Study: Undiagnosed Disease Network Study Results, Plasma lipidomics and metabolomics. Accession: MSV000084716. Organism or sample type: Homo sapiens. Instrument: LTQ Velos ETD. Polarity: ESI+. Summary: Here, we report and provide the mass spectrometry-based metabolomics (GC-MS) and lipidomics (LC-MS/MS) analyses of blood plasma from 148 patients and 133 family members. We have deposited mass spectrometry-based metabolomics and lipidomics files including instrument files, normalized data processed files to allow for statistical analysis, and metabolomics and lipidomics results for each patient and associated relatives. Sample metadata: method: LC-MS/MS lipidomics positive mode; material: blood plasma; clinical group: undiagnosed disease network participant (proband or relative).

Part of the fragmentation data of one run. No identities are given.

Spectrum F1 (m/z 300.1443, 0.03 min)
  106.0331 | 20
  133.0083 | 10
  142.0898 | 14
  223.0906 | 10
  225.1207 | 9
  256.1068 | 8
  258.1926 | 7
  265.2222 | 6
  282.1315 | 96
  283.1636 | 100

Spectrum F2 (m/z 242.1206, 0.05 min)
  142.0071 | 13
  167.0260 | 16
  182.1138 | 75
  196.1490 | 22
  199.0823 | 11
  200.1610 | 22
  200.9379 | 25
  206.0482 | 39
  224.0891 | 100
  225.2287 | 42

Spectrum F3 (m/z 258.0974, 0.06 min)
  98.9941 | 100
  175.9344 | 15
  182.2259 | 12
  186.1997 | 71
  198.0446 | 7
  205.0103 | 12
  230.2876 | 12
  234.9379 | 9
  240.1995 | 76
  241.1088 | 95

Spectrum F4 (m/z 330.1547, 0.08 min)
  144.9690 | 10
  185.9831 | 37
  206.2519 | 4
  207.1296 | 100
  258.1086 | 6
  267.0110 | 6
  272.2003 | 8
  284.2503 | 4
  312.1961 | 14
  313.1738 | 15

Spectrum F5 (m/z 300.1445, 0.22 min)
  99.9462 | 16
  124.0738 | 15
  154.8404 | 17
  164.9460 | 15
  168.0049 | 22
  214.8686 | 11
  241.0232 | 11
  272.1068 | 25
  282.0366 | 100
  283.1220 | 97

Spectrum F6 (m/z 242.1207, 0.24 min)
  97.9904 | 16
  123.0485 | 14
  136.1826 | 22
  164.0501 | 33
  182.0742 | 64
  183.0893 | 22
  200.1082 | 26
  200.9427 | 43
  224.1517 | 100
  225.0816 | 81

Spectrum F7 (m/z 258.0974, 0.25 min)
  99.0062 | 30
  131.1739 | 8
  186.0455 | 7
  199.0067 | 7
  216.2139 | 12
  217.0874 | 22
  223.2380 | 10
  230.0237 | 7
  240.2257 | 100
  241.1793 | 71

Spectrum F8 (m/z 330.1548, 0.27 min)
  145.0401 | 7
  186.0380 | 45
  207.0278 | 100
  257.9843 | 8
  267.0504 | 6
  272.1111 | 9
  295.1269 | 6
  302.7930 | 6
  312.1226 | 22
  313.1293 | 26

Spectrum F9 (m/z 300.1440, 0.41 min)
  156.0826 | 13
  158.0094 | 17
  209.0698 | 13
  211.1379 | 18
  223.0171 | 10
  240.0021 | 20
  241.0376 | 17
  242.0605 | 9
  282.2118 | 96
  283.1574 | 100

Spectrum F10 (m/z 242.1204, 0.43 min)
  123.0693 | 9
  141.9781 | 10
  169.0654 | 8
  182.1096 | 30
  197.1614 | 8
  200.0964 | 17
  200.9124 | 14
  223.9189 | 100
  225.2086 | 48
  228.0444 | 12

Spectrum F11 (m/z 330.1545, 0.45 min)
  144.9639 | 8
  186.0776 | 29
  207.0548 | 100
  211.0573 | 6
  253.1213 | 5
  270.1334 | 5
  272.1516 | 10
  295.1751 | 8
  312.2465 | 11
  313.1574 | 24

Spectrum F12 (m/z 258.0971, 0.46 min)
  98.8513 | 35
  164.8855 | 5
  185.9633 | 5
  214.1595 | 8
  216.1803 | 10
  230.1024 | 9
  238.1778 | 7
  239.2112 | 5
  240.1541 | 12
  241.0853 | 100

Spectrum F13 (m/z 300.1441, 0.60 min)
  167.9800 | 4
  172.0012 | 4
  196.1111 | 8
  212.0529 | 8
  232.1925 | 6
  240.1429 | 9
  258.2380 | 7
  264.1613 | 7
  283.1569 | 48
  300.1431 | 100

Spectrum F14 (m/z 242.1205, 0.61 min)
  120.9721 | 26
  138.0104 | 13
  168.1708 | 26
  169.1068 | 12
  182.1664 | 63
  183.1972 | 15
  196.1061 | 19
  199.8306 | 18
  224.2468 | 72
  225.1628 | 100

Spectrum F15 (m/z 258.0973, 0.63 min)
  99.0462 | 49
  182.0849 | 7
  198.0567 | 10
  214.2356 | 5
  214.9087 | 5
  217.2224 | 22
  230.1093 | 5
  237.1167 | 6
  240.1429 | 63
  241.0724 | 100

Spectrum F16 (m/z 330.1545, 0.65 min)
  145.1815 | 12
  185.9970 | 36
  207.0901 | 100
  244.9669 | 7
  258.1312 | 7
  272.1370 | 17
  289.7609 | 7
  312.1538 | 8
  313.1584 | 21
  330.1553 | 59

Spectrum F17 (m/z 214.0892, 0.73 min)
  112.0486 | 17
  142.1127 | 14
  155.1800 | 47
  158.0558 | 74
  168.1470 | 19
  172.0937 | 39
  179.0681 | 21
  184.1053 | 15
  196.0440 | 49
  197.0891 | 100

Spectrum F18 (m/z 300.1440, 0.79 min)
  126.1458 | 6
  175.1083 | 6
  212.0284 | 10
  213.0718 | 20
  241.2045 | 9
  243.2698 | 8
  254.2622 | 23
  255.1558 | 11
  271.1869 | 7
  283.1535 | 100

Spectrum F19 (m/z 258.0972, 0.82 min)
  92.9791 | 12
  98.9855 | 45
  103.1277 | 8
  122.0666 | 8
  129.0119 | 8
  157.9858 | 12
  167.2017 | 12
  217.1943 | 23
  240.2499 | 64
  241.1135 | 100

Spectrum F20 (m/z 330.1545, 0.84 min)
  145.0868 | 8
  186.0404 | 40
  207.2278 | 100
  258.2165 | 11
  269.7827 | 7
  271.1602 | 6
  272.1837 | 8
  311.3584 | 6
  312.2874 | 21
  313.2679 | 27

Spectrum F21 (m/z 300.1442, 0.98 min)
  137.0606 | 8
  165.0813 | 8
  168.0331 | 12
  240.0210 | 21
  240.8756 | 7
  255.1158 | 9
  258.2727 | 8
  259.2641 | 8
  282.0048 | 57
  283.2120 | 100

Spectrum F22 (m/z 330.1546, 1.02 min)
  145.0319 | 9
  185.9685 | 30
  207.0648 | 100
  254.1381 | 7
  267.1978 | 8
  270.2695 | 7
  272.2032 | 10
  289.0033 | 6
  312.1286 | 19
  313.0750 | 18

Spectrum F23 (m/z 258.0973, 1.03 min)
  99.0134 | 28
  105.9794 | 9
  171.0932 | 9
  182.1183 | 5
  183.9316 | 6
  186.0673 | 17
  210.1726 | 10
  212.0213 | 8
  240.1855 | 46
  241.0671 | 100

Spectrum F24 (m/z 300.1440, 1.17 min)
  168.0278 | 17
  242.2426 | 12
  254.0690 | 24
  255.8035 | 15
  258.1149 | 11
  265.1662 | 10
  268.2198 | 9
  271.1648 | 12
  282.2858 | 70
  283.1121 | 100

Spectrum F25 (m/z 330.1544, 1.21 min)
  145.0715 | 9
  165.2144 | 6
  186.0673 | 35
  207.0887 | 100
  258.2520 | 6
  269.9689 | 10
  272.0526 | 14
  311.3853 | 5
  312.1931 | 5
  313.2017 | 29

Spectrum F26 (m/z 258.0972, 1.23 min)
  99.0172 | 100
  159.0814 | 11
  168.8702 | 23
  195.0441 | 16
  213.0410 | 14
  216.8687 | 12
  221.9317 | 13
  230.2783 | 28
  238.9059 | 13
  241.1543 | 95

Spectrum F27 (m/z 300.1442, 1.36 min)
  97.0734 | 5
  151.9970 | 5
  168.1010 | 27
  202.0088 | 7
  212.2195 | 6
  240.0768 | 9
  264.0808 | 12
  272.2701 | 6
  282.2315 | 49
  283.1944 | 100

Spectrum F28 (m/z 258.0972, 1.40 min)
  98.9959 | 46
  109.0871 | 9
  168.9241 | 17
  173.1859 | 16
  200.1227 | 9
  214.0245 | 9
  217.1181 | 15
  230.2095 | 8
  240.1590 | 87
  241.1652 | 100

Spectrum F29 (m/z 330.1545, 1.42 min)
  145.0389 | 12
  186.0293 | 20
  207.0333 | 100
  258.2007 | 7
  267.0176 | 5
  271.0269 | 8
  285.1894 | 5
  295.0878 | 6
  312.2316 | 17
  313.1230 | 18

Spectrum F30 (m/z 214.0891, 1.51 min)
  99.0941 | 16
  121.1113 | 21
  122.1294 | 19
  153.0919 | 15
  158.1302 | 100
  168.1494 | 51
  170.2117 | 23
  172.2185 | 21
  178.2061 | 14
  185.9072 | 43

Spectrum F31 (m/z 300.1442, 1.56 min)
  125.0219 | 9
  168.0403 | 11
  202.0217 | 8
  212.0610 | 16
  241.1862 | 19
  254.1936 | 16
  258.0064 | 10
  264.0085 | 13
  282.0160 | 83
  283.1985 | 100

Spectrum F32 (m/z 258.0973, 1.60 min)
  94.9609 | 7
  98.9354 | 81
  169.0211 | 15
  183.1068 | 7
  215.0927 | 20
  216.9840 | 24
  226.1192 | 14
  229.2802 | 11
  240.1540 | 100
  241.2256 | 99

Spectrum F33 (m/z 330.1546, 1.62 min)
  145.1629 | 10
  165.0103 | 8
  186.0499 | 34
  207.0391 | 100
  258.2511 | 8
  267.0084 | 6
  270.1624 | 10
  310.7846 | 6
  312.2992 | 18
  313.1601 | 41

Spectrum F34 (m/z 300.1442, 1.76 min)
  155.8791 | 7
  164.9580 | 21
  170.0658 | 12
  184.0711 | 10
  219.2053 | 9
  226.2567 | 13
  265.1365 | 7
  277.9275 | 12
  282.1841 | 40
  283.1758 | 100

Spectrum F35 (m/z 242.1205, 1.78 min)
  124.1579 | 27
  140.1116 | 18
  181.9911 | 69
  184.1695 | 33
  196.0697 | 40
  199.9034 | 28
  200.8434 | 42
  205.9702 | 59
  224.0957 | 100
  225.1993 | 30

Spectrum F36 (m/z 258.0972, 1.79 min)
  98.9879 | 57
  140.1106 | 8
  158.1350 | 11
  171.1159 | 12
  175.0987 | 10
  216.0280 | 8
  217.0940 | 11
  223.2149 | 33
  239.2567 | 18
  241.2756 | 100

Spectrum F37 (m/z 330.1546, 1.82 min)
  123.0822 | 8
  145.1359 | 9
  186.0336 | 34
  207.1622 | 100
  244.8918 | 5
  272.2138 | 9
  284.2117 | 5
  295.1755 | 5
  312.2730 | 11
  313.1640 | 22

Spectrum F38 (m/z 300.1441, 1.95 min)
  141.1245 | 32
  168.0899 | 14
  237.9417 | 17
  241.0730 | 40
  263.3076 | 15
  264.1467 | 10
  265.1535 | 12
  281.1749 | 10
  282.0562 | 100
  283.0676 | 94

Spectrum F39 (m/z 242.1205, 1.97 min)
  136.1046 | 12
  138.1034 | 8
  152.0410 | 6
  182.1739 | 66
  183.1066 | 19
  200.1405 | 19
  201.0161 | 38
  205.8484 | 11
  224.1269 | 100
  225.1595 | 42

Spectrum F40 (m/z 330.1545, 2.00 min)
  123.0135 | 5
  145.1707 | 6
  169.1976 | 5
  185.9694 | 27
  187.0769 | 5
  207.0453 | 100
  272.1140 | 11
  284.2021 | 13
  312.1709 | 7
  313.1222 | 15

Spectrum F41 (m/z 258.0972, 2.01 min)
  98.9797 | 27
  134.0443 | 8
  161.1989 | 9
  198.0104 | 41
  216.0941 | 13
  223.1572 | 26
  230.2003 | 7
  239.2891 | 37
  240.2498 | 100
  241.0589 | 85

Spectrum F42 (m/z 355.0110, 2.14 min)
  239.0269 | 6
  247.1060 | 7
  293.0836 | 23
  294.9794 | 49
  296.2212 | 4
  297.1701 | 3
  309.1057 | 100
  310.9209 | 10
  319.3729 | 3
  337.0180 | 55

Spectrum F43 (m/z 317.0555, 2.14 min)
  133.9520 | 3
  193.1035 | 3
  202.9272 | 3
  256.1979 | 9
  257.1015 | 4
  270.9531 | 100
  272.1352 | 3
  289.0660 | 48
  298.9439 | 88
  300.0334 | 8

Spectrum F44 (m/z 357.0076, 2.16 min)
  295.0352 | 24
  295.9694 | 13
  296.9717 | 29
  310.1472 | 12
  310.9817 | 100
  311.9535 | 12
  313.0975 | 16
  338.1363 | 14
  339.0239 | 48
  340.0758 | 13

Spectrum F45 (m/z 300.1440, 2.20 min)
  169.9079 | 20
  240.1768 | 14
  244.1708 | 17
  254.1584 | 46
  255.0444 | 16
  256.0345 | 94
  269.0159 | 15
  272.1148 | 46
  282.0800 | 100
  283.1799 | 53

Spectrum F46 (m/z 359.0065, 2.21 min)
  213.1561 | 6
  296.9388 | 12
  299.1619 | 17
  313.0702 | 31
  315.0623 | 13
  316.1499 | 8
  339.0592 | 24
  340.1435 | 15
  341.1159 | 100
  342.1765 | 20

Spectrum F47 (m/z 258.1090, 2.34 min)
  104.1068 | 100
  124.9998 | 3
  184.0733 | 6

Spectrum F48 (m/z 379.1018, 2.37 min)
  105.1385 | 28
  193.0450 | 25
  195.0438 | 48
  271.8158 | 25
  321.0500 | 100
  325.0863 | 24
  325.1114 | 28
  330.1952 | 27
  348.3811 | 30
  353.0869 | 28

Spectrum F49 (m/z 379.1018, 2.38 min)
  267.2378 | 5
  312.2377 | 7
  319.3009 | 17
  321.1617 | 100
  333.3102 | 7
  334.3123 | 5
  347.2096 | 9
  360.3655 | 12
  361.2526 | 45
  370.7247 | 45

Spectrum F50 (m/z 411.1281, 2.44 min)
  127.0152 | 30
  143.8260 | 4
  184.0723 | 9
  197.0567 | 17
  227.0677 | 100
  353.0745 | 26
  368.2293 | 6

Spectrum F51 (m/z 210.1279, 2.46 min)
  148.1059 | 2
  149.0789 | 4
  150.0851 | 17
  151.0915 | 8
  163.1168 | 3
  164.1231 | 4
  191.0896 | 27
  192.0957 | 100
  193.1019 | 45

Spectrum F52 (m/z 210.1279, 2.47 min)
  191.0858 | 28
  192.0522 | 100
  193.0627 | 52

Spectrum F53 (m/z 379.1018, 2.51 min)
  246.2667 | 2
  314.2610 | 2
  321.0361 | 100
  336.2105 | 3
  361.2959 | 14
  370.8010 | 16

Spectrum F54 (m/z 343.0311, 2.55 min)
  229.0245 | 11
  249.0727 | 8
  255.1279 | 28
  263.0016 | 14
  282.2944 | 38
  283.0952 | 9
  301.0027 | 11
  313.1295 | 10
  324.9506 | 23
  343.0301 | 100

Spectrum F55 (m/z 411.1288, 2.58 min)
  90.0911 | 11
  91.0940 | 7
  127.0155 | 36
  128.9533 | 22
  197.0571 | 9
  227.0679 | 100
  247.0907 | 7
  322.0568 | 7
  328.8326 | 13
  353.0749 | 11

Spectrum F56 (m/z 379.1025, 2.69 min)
  277.2354 | 5
  297.0826 | 8
  319.1896 | 16
  321.0385 | 100
  333.4024 | 7
  335.0879 | 8
  336.1537 | 11
  347.1799 | 6
  361.2827 | 22
  370.7430 | 7

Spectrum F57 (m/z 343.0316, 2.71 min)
  155.1443 | 39
  199.0529 | 50
  211.0035 | 84
  237.0053 | 44
  255.1411 | 100
  261.0634 | 79
  268.2001 | 71
  283.1414 | 44
  295.3160 | 70
  325.2527 | 93

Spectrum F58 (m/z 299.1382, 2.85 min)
  199.0505 | 21
  238.1914 | 16
  239.2664 | 57
  240.2386 | 20
  253.2562 | 57
  255.1225 | 16
  257.2273 | 19
  271.1721 | 51
  281.1013 | 100
  282.2421 | 36

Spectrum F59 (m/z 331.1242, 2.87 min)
  145.1042 | 1
  186.0580 | 2
  331.1246 | 100

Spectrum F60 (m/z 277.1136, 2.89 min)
  125.0860 | 57
  135.0195 | 22
  149.0988 | 16
  163.0810 | 17
  195.1563 | 23
  218.1384 | 15
  219.1407 | 62
  231.2041 | 17
  241.1903 | 27
  259.1462 | 100
